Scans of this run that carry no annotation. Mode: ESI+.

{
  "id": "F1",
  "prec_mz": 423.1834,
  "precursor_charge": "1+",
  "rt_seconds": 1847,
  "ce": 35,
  "mz": [262.2006, 261.1546],
  "intensity": [259, 9999]
}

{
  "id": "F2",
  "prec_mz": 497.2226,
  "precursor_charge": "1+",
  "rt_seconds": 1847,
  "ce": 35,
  "mz": [483.9834, 479.2910, 475.0104, 449.3357, 443.1898, 435.1172, 404.2193, 367.2750, 362.3261, 353.4097, 335.2684, 317.2863, 306.6927, 299.8318, 290.0818, 281.0662, 172.9482, 167.0237],
  "intensity": [1174, 9999, 1930, 715, 1330, 1058, 1207, 575, 1333, 561, 4934, 2956, 677, 676, 936, 785, 611, 929]
}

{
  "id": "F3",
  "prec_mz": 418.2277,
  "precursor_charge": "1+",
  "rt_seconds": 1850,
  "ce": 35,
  "mz": [401.0147, 400.3283, 239.0882],
  "intensity": [832, 260, 9999]
}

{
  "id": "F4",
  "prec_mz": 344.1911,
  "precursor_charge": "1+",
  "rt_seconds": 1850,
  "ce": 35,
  "mz": [326.8475, 325.8443, 164.9897, 102.8898],
  "intensity": [2488, 334, 9999, 404]
}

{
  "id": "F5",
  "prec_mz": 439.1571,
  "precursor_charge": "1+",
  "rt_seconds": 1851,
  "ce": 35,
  "mz": [429.4193, 421.0882, 402.2610, 395.1118, 394.3776, 384.8264, 377.9440, 374.2530, 354.1889, 351.2518, 349.2831, 318.1689, 310.0903, 285.1062, 277.1429, 276.0476, 275.0468, 181.0345],
  "intensity": [1263, 2369, 541, 370, 1033, 474, 384, 554, 693, 391, 386, 635, 597, 289, 9999, 2387, 705, 500]
}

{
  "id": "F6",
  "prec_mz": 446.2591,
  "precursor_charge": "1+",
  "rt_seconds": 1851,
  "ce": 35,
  "mz": [239.0976, 133.0513],
  "intensity": [9999, 276]
}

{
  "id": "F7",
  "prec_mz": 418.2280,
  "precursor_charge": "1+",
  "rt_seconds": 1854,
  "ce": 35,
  "mz": [400.8262, 239.0376],
  "intensity": [1038, 9999]
}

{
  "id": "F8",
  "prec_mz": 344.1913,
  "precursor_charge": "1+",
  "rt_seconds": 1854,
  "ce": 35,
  "mz": [326.8476, 325.8423, 164.9793, 103.0269],
  "intensity": [2903, 331, 9999, 345]
}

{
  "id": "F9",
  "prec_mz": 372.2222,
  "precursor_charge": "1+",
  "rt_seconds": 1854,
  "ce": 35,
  "mz": [165.0076, 133.0601],
  "intensity": [9999, 265]
}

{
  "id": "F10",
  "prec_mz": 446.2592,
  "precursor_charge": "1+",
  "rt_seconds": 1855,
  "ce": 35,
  "mz": [239.1457, 133.0264],
  "intensity": [9999, 356]
}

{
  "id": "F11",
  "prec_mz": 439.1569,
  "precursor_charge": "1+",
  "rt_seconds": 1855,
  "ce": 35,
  "mz": [422.2436, 421.3339, 420.7032, 395.2831, 393.2118, 392.0116, 385.0399, 383.4275, 378.1312, 364.3904, 351.0484, 299.3276, 288.2113, 277.1714, 276.1033, 275.1406, 259.0086, 243.0330],
  "intensity": [1477, 4758, 6327, 2568, 1231, 886, 1100, 895, 903, 783, 1088, 1161, 959, 9999, 7738, 5790, 1982, 748]
}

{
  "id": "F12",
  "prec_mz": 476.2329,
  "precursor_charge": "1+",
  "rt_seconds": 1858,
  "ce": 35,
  "mz": [326.9448, 326.2379, 308.1718, 164.9404],
  "intensity": [1968, 831, 547, 9999]
}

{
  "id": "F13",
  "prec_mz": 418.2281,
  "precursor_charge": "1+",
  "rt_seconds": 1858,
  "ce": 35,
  "mz": [400.8973, 239.0936],
  "intensity": [1052, 9999]
}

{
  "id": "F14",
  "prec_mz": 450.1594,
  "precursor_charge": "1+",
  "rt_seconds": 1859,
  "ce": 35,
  "mz": [433.0983, 432.1320, 400.9762, 389.7310, 321.0513, 312.1582, 302.7348, 288.1772, 271.0594, 270.1802, 269.1791, 253.0854, 242.2282, 240.2086, 216.9480, 188.2132, 138.8318, 131.0489],
  "intensity": [1864, 9999, 1622, 1527, 1677, 1836, 1102, 4721, 1578, 4543, 1373, 1055, 1373, 1468, 1554, 1026, 1455, 992]
}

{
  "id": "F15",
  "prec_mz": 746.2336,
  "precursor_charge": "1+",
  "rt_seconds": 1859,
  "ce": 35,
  "mz": [728.3402, 727.4031, 710.7755, 710.1329, 675.1003, 562.7807, 450.7454, 416.9257, 414.8362, 406.8637, 389.0602, 379.0069, 370.9774, 310.9446, 304.8979, 287.0424, 269.0296, 260.9553],
  "intensity": [258, 331, 352, 240, 231, 586, 1226, 699, 378, 1211, 771, 286, 806, 927, 254, 543, 314, 9999]
}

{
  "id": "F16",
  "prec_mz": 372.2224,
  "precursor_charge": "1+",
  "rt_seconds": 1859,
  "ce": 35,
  "mz": [164.9682, 132.9928],
  "intensity": [9999, 232]
}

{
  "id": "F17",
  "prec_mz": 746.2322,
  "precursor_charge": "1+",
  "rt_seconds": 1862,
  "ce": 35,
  "mz": [728.2224, 710.0668, 692.8240, 674.2183, 656.0065, 562.5937, 516.9294, 450.9864, 414.8563, 396.8088, 388.9377, 370.9271, 322.0051, 311.0164, 286.9980, 269.0482, 260.9645, 250.9942],
  "intensity": [243, 355, 279, 497, 273, 747, 435, 1251, 899, 325, 1071, 1113, 346, 566, 682, 469, 9999, 273]
}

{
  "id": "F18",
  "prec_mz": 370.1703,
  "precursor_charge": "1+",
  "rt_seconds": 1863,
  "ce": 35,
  "mz": [360.8745, 352.9175, 352.0848, 348.6603, 338.7385, 335.2350, 323.8408, 316.9491, 308.0393, 298.9471, 281.6921, 280.9431, 235.1172, 208.0111, 190.9502, 189.9817, 189.1390, 149.0938],
  "intensity": [1074, 9999, 8632, 785, 853, 5117, 967, 1210, 499, 898, 756, 565, 521, 2868, 719, 1914, 1266, 734]
}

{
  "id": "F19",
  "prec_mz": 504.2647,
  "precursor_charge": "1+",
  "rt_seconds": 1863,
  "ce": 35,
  "mz": [486.3350, 469.2868, 468.0815, 429.3017, 375.1429, 374.1261, 357.1107, 342.0512, 339.0411, 326.8242, 321.1909, 170.1085, 164.9573, 151.9838],
  "intensity": [1216, 210, 702, 515, 1659, 219, 975, 385, 2878, 717, 2474, 247, 9999, 200]
}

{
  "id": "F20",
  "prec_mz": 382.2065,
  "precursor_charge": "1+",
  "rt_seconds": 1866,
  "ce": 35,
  "mz": [365.0561, 364.2768, 346.6632, 328.7254, 310.9435, 293.1283, 275.1003, 235.0436, 220.1258, 185.0294, 166.9345, 162.9106, 151.1010, 149.0729, 145.0930, 137.0898, 132.9684, 131.0027],
  "intensity": [954, 2654, 1043, 1551, 431, 4382, 370, 311, 1908, 273, 9999, 492, 341, 1429, 289, 3283, 388, 392]
}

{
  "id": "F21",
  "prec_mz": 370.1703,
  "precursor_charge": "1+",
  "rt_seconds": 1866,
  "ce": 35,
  "mz": [361.3366, 352.9910, 352.2172, 335.2170, 328.1906, 324.2420, 317.0960, 316.2989, 309.9052, 306.8712, 298.8817, 244.8913, 208.1366, 206.9240, 190.9428, 190.0026, 172.9392, 131.0244],
  "intensity": [2091, 9999, 8173, 2990, 1210, 696, 3459, 1064, 1304, 683, 2851, 772, 2773, 1210, 1094, 3017, 976, 721]
}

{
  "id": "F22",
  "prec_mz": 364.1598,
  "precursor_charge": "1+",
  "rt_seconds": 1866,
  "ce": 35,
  "mz": [355.3406, 347.3155, 346.1966, 329.2382, 314.2993, 308.2445, 305.3363, 303.0401, 293.0968, 274.8629, 241.1616, 235.0434, 232.1646, 218.1183, 201.9929, 194.9374, 184.0002, 167.1407],
  "intensity": [698, 1366, 5390, 1492, 782, 489, 1045, 510, 371, 445, 502, 701, 372, 411, 1147, 709, 656, 9999]
}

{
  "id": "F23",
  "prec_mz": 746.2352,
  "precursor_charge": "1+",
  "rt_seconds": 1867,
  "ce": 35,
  "mz": [727.8254, 710.1334, 692.5918, 580.7501, 562.8517, 451.0009, 416.9235, 414.8763, 406.9580, 406.1868, 397.2341, 388.9821, 370.8517, 322.1817, 311.1373, 303.1307, 287.0363, 260.9495],
  "intensity": [668, 355, 468, 396, 792, 1117, 588, 559, 840, 630, 350, 625, 833, 508, 383, 308, 881, 9999]
}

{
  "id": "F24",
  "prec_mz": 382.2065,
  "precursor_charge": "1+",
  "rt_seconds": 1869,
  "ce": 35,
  "mz": [364.3925, 346.9359, 346.2296, 336.2275, 329.1998, 311.0823, 310.2747, 293.1140, 292.3054, 275.0205, 257.2046, 220.1840, 173.9849, 167.0551, 150.8959, 149.0452, 136.9911, 133.0452],
  "intensity": [3684, 1302, 731, 497, 483, 362, 403, 5810, 883, 939, 523, 2385, 390, 9999, 793, 2893, 3537, 618]
}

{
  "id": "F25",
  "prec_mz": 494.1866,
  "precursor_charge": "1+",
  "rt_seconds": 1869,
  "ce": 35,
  "mz": [476.5815, 356.1159, 338.7615, 320.7874, 319.9988, 318.1146, 314.1927, 313.2825, 302.9119, 300.8969, 279.0736, 264.9578, 247.0152, 229.0127, 205.0442, 187.0129, 162.8424, 144.9204],
  "intensity": [1405, 527, 7333, 9999, 1334, 662, 1533, 1249, 814, 2822, 856, 1665, 1263, 831, 1543, 1187, 2629, 782]
}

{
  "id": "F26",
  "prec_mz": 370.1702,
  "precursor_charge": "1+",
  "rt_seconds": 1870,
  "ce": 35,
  "mz": [361.1190, 353.0730, 352.1382, 349.0591, 340.1205, 335.1788, 328.1565, 325.2139, 324.2963, 316.8516, 307.0984, 299.2354, 281.1973, 263.0897, 190.9453, 189.9476, 149.1600, 144.8213],
  "intensity": [796, 9687, 9765, 557, 585, 9999, 526, 552, 1005, 2739, 400, 1910, 478, 574, 538, 1473, 503, 424]
}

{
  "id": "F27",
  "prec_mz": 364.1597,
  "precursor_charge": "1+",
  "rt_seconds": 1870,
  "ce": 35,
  "mz": [352.6881, 348.7843, 346.6953, 346.0812, 344.9402, 331.9046, 320.3688, 318.1443, 282.2114, 272.1041, 267.1986, 245.1684, 232.0084, 208.2203, 202.2144, 180.0652, 174.1111, 166.9394],
  "intensity": [1044, 1777, 1273, 6572, 1095, 626, 1131, 1457, 644, 1119, 1060, 786, 1142, 668, 3415, 982, 878, 9999]
}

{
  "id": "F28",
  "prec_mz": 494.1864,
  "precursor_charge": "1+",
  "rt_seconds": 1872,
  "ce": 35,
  "mz": [476.9196, 476.0237, 338.8159, 320.9750, 320.0983, 318.0464, 314.2327, 313.1688, 303.0953, 300.8045, 279.0985, 264.9977, 247.1118, 229.1000, 205.0080, 187.1170, 162.8394, 145.0059],
  "intensity": [559, 1089, 8236, 9999, 2003, 643, 1797, 962, 801, 2812, 744, 1836, 1565, 816, 1960, 1006, 2475, 960]
}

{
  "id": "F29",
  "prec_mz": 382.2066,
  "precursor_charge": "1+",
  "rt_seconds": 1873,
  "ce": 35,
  "mz": [366.2727, 365.2447, 364.4513, 363.8383, 347.4114, 336.2198, 335.2162, 328.6658, 292.9373, 257.1383, 220.0935, 202.1275, 166.8979, 161.0161, 151.0921, 149.0516, 137.0011, 133.0515],
  "intensity": [412, 511, 5092, 1031, 469, 414, 391, 3635, 7958, 536, 6865, 556, 9999, 481, 863, 1639, 3142, 582]
}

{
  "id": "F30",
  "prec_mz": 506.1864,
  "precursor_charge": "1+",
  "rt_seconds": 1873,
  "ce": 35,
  "mz": [488.2021, 425.2040, 378.2392, 377.1014, 358.9837, 344.1223, 326.6675, 326.0474, 324.8973, 313.0430, 309.2545, 276.1877, 263.0815, 231.1904, 174.9692, 164.9807, 162.9391, 147.0047],
  "intensity": [3147, 743, 876, 708, 776, 2240, 7978, 1465, 2381, 1533, 3171, 539, 1462, 559, 646, 9999, 521, 4682]
}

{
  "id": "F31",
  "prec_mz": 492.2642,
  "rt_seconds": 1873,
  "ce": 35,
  "mz": [475.0388, 474.1508, 313.1481],
  "intensity": [466, 263, 9999]
}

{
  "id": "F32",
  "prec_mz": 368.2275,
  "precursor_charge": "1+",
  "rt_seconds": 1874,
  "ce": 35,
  "mz": [351.2166, 350.1937, 338.2617, 327.3810, 322.3199, 302.1415, 296.9338, 283.3108, 252.0117, 207.1048, 206.1765, 205.1797, 204.1675, 189.0461, 170.9967, 164.1046, 153.0122, 134.9911],
  "intensity": [1857, 5844, 811, 1040, 1481, 817, 1302, 1880, 9999, 1304, 6327, 1693, 4287, 2842, 1759, 1199, 1477, 2019]
}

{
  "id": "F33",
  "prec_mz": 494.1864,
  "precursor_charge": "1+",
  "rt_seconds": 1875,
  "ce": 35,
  "mz": [476.7680, 356.1486, 338.9511, 338.2824, 320.8549, 320.1628, 314.1979, 313.3167, 302.9659, 300.9305, 279.0540, 265.0074, 247.0579, 229.0829, 205.0750, 186.9760, 162.9073, 144.9821],
  "intensity": [828, 632, 6952, 793, 9999, 2323, 1266, 822, 810, 2990, 769, 1857, 1435, 891, 1750, 962, 2229, 901]
}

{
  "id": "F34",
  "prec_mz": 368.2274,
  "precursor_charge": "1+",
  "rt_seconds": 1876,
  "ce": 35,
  "mz": [351.1150, 350.0642, 333.0056, 332.0147, 315.0189, 305.1521, 297.0082, 286.9847, 283.1809, 279.2345, 252.0917, 206.0658, 205.0848, 204.1975, 189.1713, 171.0098, 152.9843, 135.0311],
  "intensity": [2927, 9999, 6445, 4126, 1855, 1113, 1894, 1064, 2123, 1474, 9623, 6279, 2496, 6186, 3059, 1795, 2959, 2474]
}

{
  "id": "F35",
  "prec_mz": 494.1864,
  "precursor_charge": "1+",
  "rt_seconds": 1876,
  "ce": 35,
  "mz": [477.3317, 339.8800, 338.7820, 321.8146, 320.8848, 320.1002, 301.9861, 300.8672, 280.0454, 266.0921, 265.0934, 248.1176, 230.1351, 206.0008, 205.0444, 188.0312, 162.8783, 144.8743],
  "intensity": [2049, 7363, 6493, 9999, 6181, 942, 3430, 1858, 1211, 1673, 1667, 1080, 1339, 1349, 840, 1141, 3171, 1014]
}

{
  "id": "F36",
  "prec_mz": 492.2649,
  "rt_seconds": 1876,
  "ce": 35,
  "mz": [474.9614, 474.1969, 363.0574, 313.2558],
  "intensity": [574, 267, 301, 9999]
}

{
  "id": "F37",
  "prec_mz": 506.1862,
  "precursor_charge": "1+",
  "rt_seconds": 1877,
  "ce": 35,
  "mz": [488.8658, 488.2035, 470.5213, 389.2707, 377.3152, 359.0984, 344.1550, 326.6801, 326.0406, 325.0587, 324.3026, 313.1626, 309.0815, 263.0577, 231.0947, 223.0818, 164.9918, 147.0060],
  "intensity": [839, 3276, 691, 565, 1106, 984, 1799, 6659, 2302, 3122, 741, 3022, 6152, 1655, 584, 536, 9999, 6196]
}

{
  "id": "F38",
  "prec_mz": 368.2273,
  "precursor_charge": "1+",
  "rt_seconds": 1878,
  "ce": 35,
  "mz": [350.8670, 350.1549, 333.0174, 332.0189, 327.2294, 297.0227, 278.9140, 267.1937, 251.9807, 206.2049, 205.2423, 204.1256, 189.0417, 188.1061, 159.1613, 153.0990, 143.0911, 135.1346],
  "intensity": [3125, 9999, 1382, 2416, 1394, 1485, 734, 851, 8090, 5903, 2038, 3789, 1618, 1277, 1028, 1921, 1683, 1666]
}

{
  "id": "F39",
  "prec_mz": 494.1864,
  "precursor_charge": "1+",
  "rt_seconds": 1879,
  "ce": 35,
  "mz": [477.3028, 339.9894, 338.8562, 321.9839, 321.0054, 320.3021, 319.3074, 303.9121, 301.9009, 301.0351, 266.0628, 265.0861, 248.0920, 205.9078, 204.9832, 188.1728, 187.1222, 163.9424],
  "intensity": [2339, 7597, 7343, 9999, 9091, 2148, 1016, 1338, 3891, 2397, 2517, 1048, 1943, 1715, 1612, 1426, 1312, 1197]
}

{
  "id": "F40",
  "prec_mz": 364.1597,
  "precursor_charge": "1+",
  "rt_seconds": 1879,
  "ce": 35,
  "mz": [347.1858, 346.1641, 328.1644, 320.2221, 319.3008, 318.0909, 309.1411, 306.1429, 305.2531, 303.8504, 274.2769, 272.1361, 265.2695, 262.0396, 216.9383, 202.2299, 166.8816, 130.9352],
  "intensity": [797, 9999, 1286, 1515, 838, 1568, 584, 1556, 831, 1087, 994, 748, 646, 1074, 1599, 4038, 8163, 1009]
}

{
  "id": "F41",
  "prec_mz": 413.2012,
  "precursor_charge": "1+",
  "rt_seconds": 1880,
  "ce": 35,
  "mz": [404.0430, 398.0061, 396.1693, 395.2241, 382.9672, 377.2581, 356.2069, 352.2230, 342.2400, 337.9820, 322.3660, 315.0467, 296.6759, 293.2379, 274.1295, 251.2363, 146.9798, 142.1335],
  "intensity": [1683, 1147, 914, 9999, 901, 799, 2016, 880, 870, 1086, 882, 826, 1035, 1528, 1175, 4162, 972, 779]
}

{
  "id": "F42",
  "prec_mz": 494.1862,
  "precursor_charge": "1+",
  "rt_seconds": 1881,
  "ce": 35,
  "mz": [477.8065, 477.1045, 339.9179, 338.8839, 321.7822, 320.7596, 301.9133, 300.8891, 280.0833, 266.1064, 248.0243, 247.2664, 230.0162, 205.9911, 188.0361, 163.9351, 162.8561, 144.9529],
  "intensity": [835, 1260, 7338, 5239, 9999, 8666, 3481, 1963, 1338, 2058, 1014, 1150, 854, 1295, 1155, 1357, 2878, 1321]
}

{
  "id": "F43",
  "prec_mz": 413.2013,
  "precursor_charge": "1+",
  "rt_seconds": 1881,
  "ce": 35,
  "mz": [404.2122, 395.2161, 394.2172, 385.2907, 383.4297, 377.2201, 369.7987, 368.0957, 367.0664, 339.1559, 327.0861, 324.9063, 301.2693, 293.0354, 255.1463, 219.0455, 200.9144, 185.0397],
  "intensity": [955, 9999, 970, 1208, 997, 3762, 1672, 1225, 1827, 1035, 1463, 2649, 1363, 956, 1540, 1076, 1178, 1111]
}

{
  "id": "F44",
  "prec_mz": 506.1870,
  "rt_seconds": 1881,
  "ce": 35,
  "mz": [489.2035, 488.2087, 470.9623, 470.1613, 453.4521, 425.1230, 407.0089, 374.3135, 344.1620, 326.6586, 325.8905, 324.9008, 313.2635, 309.1240, 263.0738, 175.0948, 164.9913, 147.0038],
  "intensity": [802, 3027, 799, 772, 441, 439, 472, 709, 2673, 7641, 914, 2649, 1324, 6484, 1067, 939, 9999, 5766]
}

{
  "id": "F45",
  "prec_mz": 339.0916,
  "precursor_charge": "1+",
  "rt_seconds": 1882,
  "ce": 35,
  "mz": [322.0676, 321.2016, 319.0555, 311.1944, 307.1541, 306.1512, 303.1784, 296.9348, 295.1704, 283.1284, 279.1291, 277.2853, 275.1289, 251.1564, 220.2075, 177.1030, 162.9229],
  "intensity": [352, 9999, 222, 624, 275, 283, 1849, 699, 355, 240, 328, 234, 244, 410, 216, 246, 240]
}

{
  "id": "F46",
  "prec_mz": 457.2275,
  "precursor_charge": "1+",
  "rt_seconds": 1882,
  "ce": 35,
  "mz": [447.8862, 440.2646, 439.0905, 421.2611, 372.6664, 355.1277, 339.0340, 335.7732, 325.1907, 320.7520, 287.0461],
  "intensity": [437, 882, 9999, 501, 229, 218, 254, 268, 848, 264, 271]
}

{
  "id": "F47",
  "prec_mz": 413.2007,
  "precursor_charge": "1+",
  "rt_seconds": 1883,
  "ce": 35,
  "mz": [404.2638, 403.4966, 395.2289, 377.1711, 372.0522, 360.9311, 354.1841, 352.8469, 348.7920, 347.1558, 341.3727, 328.7632, 291.2103, 265.0786, 255.0850, 251.1042, 145.9614, 133.0346],
  "intensity": [2311, 872, 9999, 2978, 857, 596, 593, 478, 761, 512, 738, 574, 833, 502, 865, 3144, 535, 474]
}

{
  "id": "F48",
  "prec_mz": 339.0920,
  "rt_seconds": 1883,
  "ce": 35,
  "mz": [322.0804, 321.0546, 311.1232, 307.0686, 306.0670, 303.2653, 297.1577, 295.2161, 283.0546, 251.0828, 177.0956, 159.0016],
  "intensity": [437, 9999, 735, 800, 246, 895, 529, 243, 290, 436, 299, 243]
}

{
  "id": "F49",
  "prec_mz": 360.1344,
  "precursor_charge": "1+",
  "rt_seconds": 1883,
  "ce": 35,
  "mz": [351.3217, 324.0581, 316.2208, 314.2953, 310.8466, 300.2914, 298.0998, 263.8713, 259.2206, 201.1439, 198.1395, 195.1557, 180.8515, 180.0789, 166.1058, 164.9585, 162.9833, 135.0502],
  "intensity": [3769, 1587, 3274, 1329, 1266, 888, 831, 696, 745, 1190, 5209, 774, 9999, 1572, 1107, 1296, 1802, 1421]
}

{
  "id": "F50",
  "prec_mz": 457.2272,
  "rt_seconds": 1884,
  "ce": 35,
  "mz": [440.1160, 439.1596, 421.2962, 420.1841, 413.0474, 397.8467, 383.2454, 369.3192, 368.7129, 342.2593, 339.0226, 332.7867, 324.9768, 310.2604, 295.3097, 289.0919, 287.0925, 163.0252],
  "intensity": [1743, 9999, 1008, 234, 420, 299, 876, 226, 245, 235, 274, 447, 288, 254, 350, 1066, 244, 294]
}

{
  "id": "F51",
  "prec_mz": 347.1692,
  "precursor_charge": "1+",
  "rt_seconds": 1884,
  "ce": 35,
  "mz": [329.1262, 303.1637, 301.1453, 287.0886, 185.1491, 167.1052, 138.9883],
  "intensity": [9999, 480, 274, 224, 846, 253, 289]
}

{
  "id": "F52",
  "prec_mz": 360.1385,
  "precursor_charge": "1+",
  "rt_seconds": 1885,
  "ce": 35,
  "mz": [351.2039, 340.1745, 332.1112, 325.0403, 324.2267, 316.2987, 314.1332, 302.3395, 301.1948, 298.2602, 275.2056, 260.1599, 244.1595, 229.2598, 198.0202, 180.9037, 162.9979, 135.0007],
  "intensity": [978, 559, 617, 867, 1088, 1247, 1326, 736, 693, 794, 2055, 1000, 804, 972, 1138, 9999, 736, 1024]
}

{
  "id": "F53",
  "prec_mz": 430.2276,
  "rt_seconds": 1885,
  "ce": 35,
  "mz": [412.9496, 412.2428, 394.4612, 393.7640, 386.2829, 384.1580, 370.7069, 344.2805, 341.7732, 338.8220, 320.8557, 293.1153, 268.1810, 235.0458, 223.0831, 160.0281, 159.0451, 147.0583],
  "intensity": [523, 5781, 326, 567, 294, 854, 435, 326, 551, 9999, 5571, 867, 995, 616, 914, 3120, 296, 256]
}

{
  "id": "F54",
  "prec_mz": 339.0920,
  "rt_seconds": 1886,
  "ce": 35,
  "mz": [332.7254, 321.2191, 311.1219, 306.2409, 303.2906, 295.2245, 293.1133, 289.1313, 285.2313, 278.9620, 251.1792, 248.0622, 204.8570, 177.0182, 162.9242, 159.9720, 159.1541, 130.9333],
  "intensity": [685, 9999, 1104, 676, 1786, 715, 1905, 619, 536, 893, 840, 651, 616, 925, 826, 629, 614, 580]
}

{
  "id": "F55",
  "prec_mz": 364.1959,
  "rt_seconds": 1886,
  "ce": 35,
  "mz": [355.3006, 346.7715, 346.0505, 336.3410, 329.2603, 328.1984, 318.2287, 305.0798, 303.7104, 283.2161, 275.1929, 243.1917, 202.2024, 185.0501, 167.1135, 149.1449, 139.0181, 119.9886],
  "intensity": [540, 386, 9999, 218, 289, 781, 764, 465, 560, 854, 212, 329, 729, 406, 9853, 265, 359, 215]
}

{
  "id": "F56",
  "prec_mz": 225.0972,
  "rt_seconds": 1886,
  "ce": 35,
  "mz": [209.0642, 208.1185, 207.0436, 203.8861, 197.1700, 195.1010, 189.1285, 183.9839, 182.9553, 178.9695, 176.8811, 165.0790, 163.0258, 152.9467, 147.1228, 137.0219, 135.0697, 104.9589],
  "intensity": [1689, 1597, 9999, 440, 745, 1011, 2502, 873, 1380, 2134, 437, 1442, 439, 688, 1551, 638, 485, 824]
}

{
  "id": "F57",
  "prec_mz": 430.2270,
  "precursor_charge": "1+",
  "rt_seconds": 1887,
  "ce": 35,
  "mz": [412.3770, 384.1310, 370.9893, 338.8188, 338.0254, 337.0856, 320.8548, 302.8014, 291.0097, 268.2055, 236.7578, 235.0088, 162.8423, 162.0711, 159.9136],
  "intensity": [5507, 534, 234, 9999, 721, 200, 6025, 532, 206, 473, 361, 440, 778, 299, 2778]
}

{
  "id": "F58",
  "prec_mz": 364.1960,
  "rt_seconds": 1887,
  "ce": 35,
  "mz": [350.2606, 346.1371, 336.1875, 333.3846, 329.1917, 328.1147, 320.1495, 318.1297, 311.0979, 307.1442, 302.9386, 289.9153, 216.8977, 201.1841, 180.1719, 167.0383, 141.0216, 130.9593],
  "intensity": [203, 9442, 357, 416, 392, 1465, 350, 316, 522, 354, 712, 251, 222, 832, 501, 9999, 231, 569]
}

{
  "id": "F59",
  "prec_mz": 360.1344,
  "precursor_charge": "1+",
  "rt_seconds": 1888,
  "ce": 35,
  "mz": [351.2704, 343.0479, 342.3236, 333.1394, 316.2737, 314.2550, 306.2751, 284.1564, 282.1466, 275.2606, 274.0434, 260.2086, 239.0729, 229.2545, 198.0643, 180.8121, 134.8345, 116.8791],
  "intensity": [1633, 2903, 7704, 984, 2274, 1012, 620, 948, 527, 987, 622, 1297, 702, 672, 1588, 9999, 682, 566]
}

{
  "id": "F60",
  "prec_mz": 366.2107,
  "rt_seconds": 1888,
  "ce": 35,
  "mz": [350.0608, 348.1447, 338.3412, 331.1511, 330.4105, 319.9810, 307.1992, 303.8504, 288.1394, 253.2624, 249.2427, 236.2657, 227.1783, 204.1485, 185.9520, 158.1565, 132.9226, 123.9802],
  "intensity": [244, 2973, 287, 343, 952, 484, 323, 384, 250, 251, 323, 507, 243, 9999, 369, 924, 227, 285]
}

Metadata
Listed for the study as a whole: Petroselinum crispum, blank sample
MS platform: LTQ-FT (Thermo Fisher Scientific)
This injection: treatment: greenhouse grown; tissue: shoot; cultivar: Paramount; organism: Petroselinum crispum
Title: LC-MS analysis of parsley
Repository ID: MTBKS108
